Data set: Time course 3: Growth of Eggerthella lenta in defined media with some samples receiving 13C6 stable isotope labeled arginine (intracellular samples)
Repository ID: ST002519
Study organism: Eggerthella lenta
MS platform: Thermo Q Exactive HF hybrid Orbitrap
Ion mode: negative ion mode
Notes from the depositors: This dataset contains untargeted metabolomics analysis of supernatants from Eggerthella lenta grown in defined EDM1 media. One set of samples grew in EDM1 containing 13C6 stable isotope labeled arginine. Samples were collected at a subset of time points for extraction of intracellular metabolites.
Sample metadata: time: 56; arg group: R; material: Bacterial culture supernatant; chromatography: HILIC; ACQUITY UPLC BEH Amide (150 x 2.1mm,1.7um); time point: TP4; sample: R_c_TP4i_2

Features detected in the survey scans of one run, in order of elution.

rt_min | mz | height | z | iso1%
7.67 | 84.9908 | 2.3e4 | - | -
7.67 | 725.3750 | 2.1e4 | 2 | 76
7.68 | 724.8740 | 1.7e5 | 1 | 10
7.68 | 215.9971 | 1.3e5 | - | -
7.68 | 792.8617 | 1.0e5 | 1 | 15
7.68 | 690.8801 | 7.5e4 | - | -
7.68 | 172.0073 | 6.7e4 | - | -
7.68 | 826.8559 | 3.1e4 | - | -
7.68 | 691.3818 | 2.8e4 | - | -
7.68 | 894.8435 | 2.5e4 | - | -
7.68 | 793.3627 | 1.7e4 | 2 | 90
7.68 | 216.9971 | 1.6e4 | - | -
7.68 | 112.6482 | 1.3e4 | - | -
7.69 | 164.0354 | 1.3e4 | - | -
7.70 | 112.9646 | 1.2e5 | - | -
7.70 | 260.9943 | 5.3e4 | - | -
7.70 | 112.9917 | 3.5e4 | - | -
7.70 | 184.0591 | 2.7e4 | - | -
7.70 | 386.9402 | 1.8e4 | - | -
7.72 | 376.0578 | 1.1e5 | - | -
7.72 | 332.0680 | 8.7e4 | 1 | 12
7.72 | 378.0736 | 7.9e4 | 1 | 23
7.72 | 119.0542 | 5.5e4 | - | -
7.72 | 306.9999 | 2.7e4 | - | -
7.72 | 87.9254 | 2.2e4 | - | -
7.72 | 188.0566 | 1.4e4 | - | -
7.72 | 226.9893 | 1.4e4 | - | -
7.72 | 182.0436 | 1.3e4 | - | -
7.73 | 130.0510 | 1.7e5 | - | -
7.73 | 113.0084 | 1.2e5 | - | -
7.73 | 114.0561 | 1.1e5 | - | -
7.73 | 330.0524 | 9.2e4 | - | -
7.73 | 445.1160 | 5.6e4 | - | -
7.73 | 328.0368 | 4.0e4 | - | -
7.73 | 289.9571 | 3.3e4 | - | -
7.73 | 112.9992 | 3.2e4 | - | -
7.73 | 103.9203 | 2.5e4 | - | -
7.73 | 146.0823 | 1.7e4 | - | -
7.74 | 129.9757 | 1.7e5 | - | -
7.74 | 129.9364 | 1.6e5 | - | -
7.74 | 174.9263 | 1.1e5 | 1 | 20
7.74 | 198.9944 | 9.3e4 | - | -
7.74 | 171.9319 | 6.5e4 | - | -
7.74 | 374.0422 | 5.4e4 | - | -
7.74 | 181.0719 | 3.3e4 | - | -
7.74 | 190.8885 | 2.9e4 | - | -
7.74 | 286.9576 | 2.6e4 | - | -
7.74 | 68.0142 | 2.4e4 | - | -
7.74 | 283.9585 | 2.2e4 | - | -
7.74 | 287.9563 | 2.1e4 | - | -
7.74 | 116.9967 | 2.1e4 | - | -
7.74 | 117.0558 | 1.8e4 | - | -
7.74 | 288.9580 | 1.8e4 | - | -
7.74 | 212.9895 | 1.7e4 | - | -
7.74 | 192.8905 | 1.6e4 | - | -
7.74 | 201.9578 | 1.5e4 | - | -
7.74 | 84.0091 | 1.3e4 | - | -
7.74 | 147.9471 | 1.3e4 | - | -
7.74 | 510.8821 | 1.3e4 | - | -
7.74 | 85.9466 | 1.2e4 | - | -
7.75 | 342.8732 | 2.5e4 | - | -
7.75 | 410.8626 | 2.3e4 | - | -
7.75 | 468.8975 | 2.1e4 | - | -
7.75 | 400.9099 | 2.0e4 | - | -
7.75 | 374.9072 | 1.6e4 | - | -
7.75 | 478.8486 | 1.5e4 | - | -
7.75 | 469.9140 | 1.4e4 | - | -
7.75 | 536.8845 | 1.4e4 | - | -
7.75 | 202.9351 | 1.3e4 | - | -
7.75 | 604.8727 | 1.3e4 | - | -
7.77 | 306.9195 | 2.9e4 | - | -
7.77 | 388.8787 | 1.4e4 | - | -
7.78 | 394.8910 | 1.0e5 | 1 | 9
7.78 | 115.9427 | 9.0e4 | - | -
7.78 | 172.9580 | 4.1e4 | - | -
7.78 | 87.0088 | 3.7e4 | - | -
7.78 | 462.8788 | 3.1e4 | - | -
7.78 | 320.8911 | 3.0e4 | - | -
7.78 | 401.9262 | 1.8e4 | - | -
7.78 | 442.8945 | 1.7e4 | - | -
7.78 | 218.9637 | 1.7e4 | - | -
7.78 | 530.8661 | 1.6e4 | - | -
7.78 | 201.0495 | 1.4e4 | - | -
7.78 | 138.0197 | 1.4e4 | - | -
7.79 | 115.8984 | 9.4e4 | - | -
7.79 | 144.8921 | 4.7e4 | - | -
7.79 | 144.9568 | 3.7e4 | - | -
7.79 | 131.0714 | 3.1e4 | - | -
7.79 | 333.9385 | 2.0e4 | - | -
7.79 | 219.9502 | 1.3e4 | - | -
7.79 | 116.0125 | 1.2e4 | - | -
7.80 | 132.0667 | 1.7e4 | - | -
7.80 | 265.9508 | 1.6e4 | - | -
7.81 | 238.9319 | 2.0e4 | - | -
7.82 | 118.0510 | 1.8e5 | - | -
7.82 | 197.9633 | 6.6e4 | - | -
7.82 | 91.0198 | 5.4e4 | - | -
7.82 | 91.0076 | 2.0e4 | - | -
7.82 | 322.9143 | 1.7e4 | - | -
7.82 | 384.8626 | 1.7e4 | - | -
7.83 | 326.9036 | 9.1e4 | - | -
7.83 | 332.9223 | 2.7e4 | - | -
7.83 | 243.0059 | 2.2e4 | - | -
7.83 | 264.9347 | 1.7e4 | - | -
7.83 | 262.0023 | 1.3e4 | - | -
7.85 | 175.0184 | 1.1e5 | - | -
7.85 | 115.9436 | 1.0e5 | 1 | 11
7.85 | 259.9962 | 3.4e4 | - | -
7.85 | 116.9513 | 3.3e4 | - | -
7.85 | 144.9167 | 2.4e4 | - | -
7.85 | 236.9531 | 2.1e4 | - | -
7.85 | 159.0413 | 1.5e4 | - | -
7.85 | 101.9809 | 1.4e4 | - | -
7.85 | 212.1308 | 1.4e4 | - | -
7.85 | 98.9069 | 1.3e4 | - | -
7.86 | 328.9041 | 3.0e4 | - | -
7.86 | 196.9031 | 2.2e4 | - | -
7.86 | 252.9037 | 2.2e4 | - | -
7.87 | 89.0245 | 1.9e5 | - | -
7.87 | 118.9242 | 9.2e4 | - | -
7.87 | 165.8945 | 4.0e4 | - | -
7.87 | 396.8919 | 2.3e4 | - | -
7.87 | 100.9375 | 2.1e4 | - | -
7.87 | 104.9539 | 1.9e4 | - | -
7.88 | 258.9161 | 8.0e4 | - | -
7.88 | 184.9160 | 7.0e4 | - | -
7.88 | 102.9569 | 6.0e4 | - | -
7.88 | 144.8931 | 4.0e4 | - | -
7.88 | 194.9244 | 2.8e4 | - | -
7.88 | 472.8345 | 1.7e4 | - | -
7.89 | 119.9076 | 3.4e4 | - | -
7.89 | 254.9267 | 1.8e4 | - | -
7.89 | 225.8975 | 1.5e4 | - | -
7.89 | 272.8835 | 1.5e4 | - | -
7.89 | 375.8783 | 1.3e4 | - | -
7.89 | 324.9082 | 1.2e4 | - | -
7.91 | 121.9047 | 1.3e4 | - | -
7.93 | 229.8745 | 1.3e4 | - | -
7.94 | 115.8984 | 8.9e4 | - | -
7.94 | 119.9470 | 8.7e4 | - | -
7.94 | 115.9446 | 8.3e4 | - | -
7.94 | 312.8365 | 5.7e4 | - | -
7.94 | 100.9155 | 5.0e4 | - | -
7.94 | 144.8905 | 4.3e4 | - | -
7.94 | 260.9163 | 2.5e4 | - | -
7.94 | 174.8872 | 1.9e4 | - | -
7.94 | 128.0094 | 1.5e4 | - | -
7.95 | 146.9387 | 1.9e5 | - | -
7.95 | 96.9697 | 9.5e4 | - | -
7.95 | 100.9526 | 4.4e4 | - | -
7.95 | 144.9558 | 4.3e4 | - | -
7.95 | 199.9694 | 4.2e4 | - | -
7.95 | 256.8465 | 3.3e4 | 1 | 28
7.95 | 121.9440 | 2.6e4 | - | -
7.95 | 164.8976 | 1.7e4 | - | -
7.95 | 170.8710 | 1.4e4 | - | -
7.95 | 128.0624 | 1.4e4 | - | -
7.95 | 185.9113 | 1.4e4 | - | -
7.95 | 233.1549 | 1.4e4 | - | -
7.95 | 353.8964 | 1.3e4 | - | -
7.95 | 316.8747 | 1.3e4 | - | -
7.95 | 330.8995 | 1.3e4 | - | -
7.95 | 244.8488 | 1.2e4 | - | -
7.96 | 113.0084 | 2.2e4 | - | -
7.99 | 163.8975 | 1.2e5 | - | -
7.99 | 188.9333 | 3.1e4 | - | -
7.99 | 267.0080 | 1.9e4 | - | -
7.99 | 313.8368 | 1.8e4 | - | -
7.99 | 275.8800 | 1.5e4 | - | -
8.00 | 146.9387 | 2.0e5 | - | -
8.00 | 130.0510 | 1.5e5 | - | -
8.00 | 111.0201 | 1.4e5 | - | -
8.00 | 192.9289 | 7.0e4 | - | -
8.00 | 135.8948 | 5.9e4 | - | -
8.00 | 102.9488 | 3.9e4 | - | -
8.00 | 200.8590 | 3.3e4 | - | -
8.00 | 285.9088 | 2.9e4 | - | -
8.00 | 192.9114 | 2.6e4 | - | -
8.00 | 239.9033 | 2.4e4 | - | -
8.00 | 144.9302 | 2.3e4 | - | -
8.00 | 137.8919 | 2.2e4 | - | -
8.00 | 148.9188 | 1.8e4 | - | -
8.00 | 275.9062 | 1.4e4 | - | -
8.00 | 189.9213 | 1.4e4 | - | -
8.00 | 128.0376 | 1.3e4 | - | -
8.00 | 212.0167 | 1.3e4 | - | -
8.00 | 197.8901 | 1.2e4 | - | -
8.01 | 136.8917 | 1.5e5 | - | -
8.01 | 223.9087 | 9.4e4 | - | -
8.01 | 115.8975 | 8.1e4 | - | -
8.01 | 273.8913 | 7.9e4 | - | -
8.01 | 201.9062 | 7.5e4 | - | -
8.01 | 195.9059 | 6.3e4 | - | -
8.01 | 144.8910 | 4.1e4 | - | -
8.01 | 100.9531 | 4.0e4 | - | -
8.01 | 274.8912 | 2.0e4 | - | -
8.01 | 264.8822 | 1.9e4 | - | -
8.01 | 189.9317 | 1.3e4 | - | -
8.01 | 182.8967 | 1.3e4 | - | -
8.01 | 403.8788 | 1.3e4 | - | -
8.03 | 144.9567 | 4.0e4 | - | -
8.03 | 147.0000 | 1.9e4 | - | -
8.03 | 146.9345 | 1.7e4 | - | -
8.03 | 187.1089 | 1.6e4 | - | -
8.04 | 233.9708 | 3.6e4 | - | -
8.05 | 154.9657 | 1.8e5 | - | -
8.05 | 213.8799 | 1.6e5 | - | -
8.05 | 160.9356 | 6.6e4 | - | -
8.05 | 159.9392 | 1.8e4 | - | -
8.05 | 332.8698 | 1.5e4 | - | -
8.05 | 238.8703 | 1.4e4 | - | -
8.05 | 171.9107 | 1.4e4 | - | -
8.05 | 267.8482 | 1.4e4 | - | -
8.06 | 180.8997 | 3.8e4 | - | -
8.06 | 199.8512 | 3.0e4 | - | -
8.06 | 183.9345 | 2.0e4 | - | -
8.06 | 144.9433 | 1.5e4 | - | -
8.07 | 111.0200 | 1.2e5 | - | -
8.07 | 115.8984 | 7.7e4 | - | -
8.07 | 408.8237 | 1.4e4 | - | -
8.08 | 294.8312 | 3.4e4 | 1 | 19
8.08 | 153.8686 | 2.1e4 | - | -
8.08 | 187.8611 | 1.2e4 | - | -
8.10 | 335.8914 | 4.3e4 | - | -
8.10 | 161.9137 | 4.1e4 | - | -
8.10 | 192.9002 | 2.1e4 | - | -
8.10 | 224.9087 | 2.0e4 | - | -
8.10 | 367.9069 | 1.7e4 | - | -
8.11 | 207.9187 | 3.7e4 | - | -
8.11 | 146.9983 | 2.0e4 | - | -
8.11 | 325.8626 | 2.0e4 | - | -
8.11 | 146.9693 | 1.8e4 | - | -
8.11 | 315.8337 | 1.4e4 | - | -
8.12 | 132.8679 | 7.4e4 | - | -
8.12 | 257.8196 | 2.0e4 | - | -
8.12 | 386.8418 | 1.7e4 | - | -
8.12 | 167.8368 | 1.5e4 | - | -
8.12 | 181.9473 | 1.5e4 | - | -
8.13 | 61.9971 | 2.1e4 | - | -
8.14 | 177.9032 | 1.0e5 | - | -
8.14 | 229.9011 | 6.0e4 | - | -
8.14 | 215.8769 | 5.9e4 | - | -
8.14 | 134.8653 | 5.2e4 | - | -
8.14 | 214.8799 | 2.7e4 | - | -
8.14 | 207.9313 | 2.5e4 | - | -
8.14 | 174.9562 | 2.1e4 | - | -
8.14 | 265.8512 | 1.8e4 | - | -
8.14 | 349.8677 | 1.6e4 | - | -
8.14 | 155.8658 | 1.5e4 | - | -
8.14 | 100.9381 | 1.5e4 | - | -
8.14 | 191.9323 | 1.4e4 | - | -
8.14 | 240.9111 | 1.3e4 | - | -
8.16 | 146.9329 | 2.0e4 | - | -
8.16 | 189.9971 | 2.0e4 | - | -
8.16 | 147.9630 | 1.5e4 | - | -
8.17 | 100.9156 | 3.9e4 | - | -
8.18 | 231.8682 | 1.2e5 | - | -
8.18 | 231.9926 | 5.9e4 | - | -
8.18 | 116.9053 | 3.7e4 | - | -
8.18 | 100.9147 | 3.6e4 | - | -
8.19 | 254.0260 | 1.5e5 | - | -
8.19 | 98.9393 | 1.3e5 | - | -
8.19 | 203.9368 | 7.2e4 | - | -
8.19 | 275.0655 | 6.8e4 | - | -
8.19 | 322.0131 | 5.6e4 | - | -
8.19 | 332.0321 | 4.1e4 | - | -
8.19 | 412.0875 | 3.7e4 | - | -
8.19 | 329.0034 | 3.2e4 | - | -
8.19 | 161.0457 | 3.1e4 | - | -
8.19 | 480.0752 | 3.0e4 | - | -
8.19 | 215.9818 | 3.0e4 | - | -
8.19 | 300.0268 | 2.8e4 | - | -
8.19 | 290.9370 | 2.7e4 | - | -
8.19 | 123.0088 | 2.7e4 | - | -
8.19 | 325.9567 | 2.6e4 | - | -
8.19 | 451.0899 | 2.6e4 | - | -
8.19 | 112.9635 | 2.6e4 | - | -
8.19 | 218.9761 | 2.5e4 | - | -
8.19 | 335.0393 | 2.4e4 | - | -
8.19 | 165.0226 | 2.3e4 | - | -
8.19 | 64.7453 | 2.3e4 | - | -
8.19 | 293.0293 | 2.3e4 | - | -
8.19 | 546.0621 | 2.2e4 | - | -
8.19 | 209.9442 | 2.0e4 | - | -
8.19 | 207.0512 | 2.0e4 | - | -
8.19 | 174.9864 | 1.9e4 | - | -
8.19 | 411.0404 | 1.8e4 | - | -
8.19 | 95.0252 | 1.5e4 | - | -
8.19 | 63.9926 | 1.5e4 | - | -
8.19 | 101.0245 | 1.4e4 | - | -
8.20 | 173.9864 | 2.0e5 | - | -
8.20 | 378.0377 | 1.6e5 | 1 | 23
8.20 | 176.0097 | 1.6e5 | - | -
8.20 | 237.1094 | 1.3e5 | - | -
8.20 | 68.9958 | 1.2e5 | - | -
8.20 | 256.9848 | 1.0e5 | - | -
8.20 | 405.0218 | 9.8e4 | - | -
8.20 | 238.0100 | 8.5e4 | - | -
8.20 | 118.4128 | 7.5e4 | - | -
8.20 | 291.0294 | 7.0e4 | - | -
8.20 | 117.6905 | 6.5e4 | - | -
8.20 | 262.9735 | 6.5e4 | - | -
8.20 | 478.0745 | 6.1e4 | - | -
8.20 | 325.9976 | 6.1e4 | - | -
8.20 | 304.0530 | 4.9e4 | - | -
8.20 | 143.9521 | 4.8e4 | - | -
8.20 | 216.0281 | 4.7e4 | - | -
8.20 | 288.9369 | 4.3e4 | - | -
8.20 | 245.0952 | 4.2e4 | - | -
8.20 | 202.0126 | 3.9e4 | - | -
8.20 | 178.0178 | 3.9e4 | - | -
8.20 | 156.9760 | 3.7e4 | - | -
8.20 | 362.8758 | 3.6e4 | - | -
8.20 | 115.0401 | 3.4e4 | - | -
8.20 | 341.0301 | 3.3e4 | - | -
8.20 | 267.9529 | 3.3e4 | - | -
8.20 | 190.8886 | 3.2e4 | - | -
8.20 | 431.0611 | 3.0e4 | - | -
8.20 | 80.9749 | 2.8e4 | - | -
8.20 | 256.0860 | 2.7e4 | - | -
8.20 | 196.0285 | 2.6e4 | - | -
8.20 | 84.0092 | 2.4e4 | - | -
8.20 | 468.1192 | 2.3e4 | - | -
8.20 | 64.7734 | 2.3e4 | - | -
8.20 | 243.9238 | 2.2e4 | - | -
8.20 | 137.0244 | 2.1e4 | - | -
8.20 | 98.9491 | 1.9e4 | - | -
8.20 | 64.7742 | 1.9e4 | - | -
8.20 | 215.9494 | 1.7e4 | - | -
8.20 | 287.9355 | 1.6e4 | - | -
8.20 | 165.0751 | 1.6e4 | - | -
8.20 | 85.0044 | 1.6e4 | - | -
8.20 | 212.1319 | 1.5e4 | - | -
8.20 | 96.0092 | 1.3e4 | - | -
8.21 | 188.9417 | 2.0e5 | 1 | 21
8.21 | 186.9340 | 1.3e5 | - | -
8.21 | 149.0455 | 1.3e5 | - | -
8.21 | 138.9707 | 1.2e5 | - | -
8.21 | 114.9341 | 1.2e5 | - | -
8.21 | 157.9313 | 1.0e5 | - | -
8.21 | 327.0056 | 9.3e4 | - | -
8.21 | 201.9733 | 7.2e4 | 1 | 22
8.21 | 395.0662 | 6.5e4 | - | -
8.21 | 142.9441 | 5.8e4 | - | -
8.21 | 291.9364 | 5.1e4 | - | -
8.21 | 260.9772 | 4.6e4 | - | -
8.21 | 288.0256 | 4.5e4 | - | -
8.21 | 100.9519 | 4.4e4 | - | -
8.21 | 178.0068 | 4.0e4 | - | -
8.21 | 207.9470 | 4.0e4 | - | -
8.21 | 292.0166 | 3.7e4 | - | -
8.21 | 140.9861 | 3.7e4 | - | -
8.21 | 293.1761 | 3.7e4 | - | -
8.21 | 184.0075 | 3.6e4 | - | -
8.21 | 390.8705 | 3.6e4 | - | -
8.21 | 100.9352 | 3.6e4 | - | -
8.21 | 288.9899 | 3.5e4 | - | -
8.21 | 165.0558 | 3.1e4 | - | -
8.21 | 305.9975 | 3.0e4 | - | -
8.21 | 172.0980 | 3.0e4 | - | -
8.21 | 85.9466 | 2.8e4 | - | -
8.21 | 88.0041 | 2.8e4 | - | -
8.21 | 165.0193 | 2.8e4 | - | -
8.21 | 156.9836 | 2.7e4 | - | -
8.21 | 198.9792 | 2.7e4 | - | -
8.21 | 188.8878 | 2.6e4 | - | -
8.21 | 137.0357 | 2.5e4 | - | -
8.21 | 103.0401 | 2.4e4 | - | -
8.21 | 145.0700 | 2.4e4 | - | -
8.21 | 219.0025 | 2.4e4 | - | -
8.21 | 243.9973 | 2.2e4 | - | -
8.21 | 98.9544 | 2.2e4 | - | -
8.21 | 463.0541 | 1.9e4 | - | -
8.21 | 499.0485 | 1.8e4 | - | -
8.21 | 113.9414 | 1.8e4 | - | -
8.21 | 84.9387 | 1.7e4 | - | -
8.21 | 143.0543 | 1.6e4 | - | -
8.21 | 343.0530 | 1.6e4 | - | -
8.21 | 122.0247 | 1.5e4 | - | -
8.21 | 353.0164 | 1.5e4 | - | -
8.21 | 422.0125 | 1.4e4 | - | -
8.22 | 130.0509 | 1.7e5 | - | -
8.22 | 129.9364 | 1.7e5 | - | -
8.22 | 257.9690 | 8.6e4 | - | -
8.22 | 285.9376 | 3.1e4 | - | -
8.22 | 214.0389 | 2.8e4 | - | -
8.22 | 198.0774 | 2.6e4 | - | -
8.22 | 358.0084 | 2.4e4 | - | -
8.22 | 182.0571 | 2.3e4 | - | -
8.22 | 72.9932 | 1.5e4 | - | -
8.22 | 327.9948 | 1.5e4 | - | -
8.23 | 272.9951 | 3.7e4 | - | -
8.23 | 118.9327 | 2.4e4 | - | -
8.23 | 296.9616 | 2.1e4 | - | -
8.24 | 231.8645 | 8.6e4 | - | -
8.24 | 231.9943 | 8.4e4 | - | -
8.24 | 249.9423 | 4.7e4 | - | -
8.24 | 116.9340 | 1.9e4 | - | -
8.24 | 156.0303 | 1.8e4 | - | -
8.26 | 248.9220 | 1.6e5 | 1 | 12
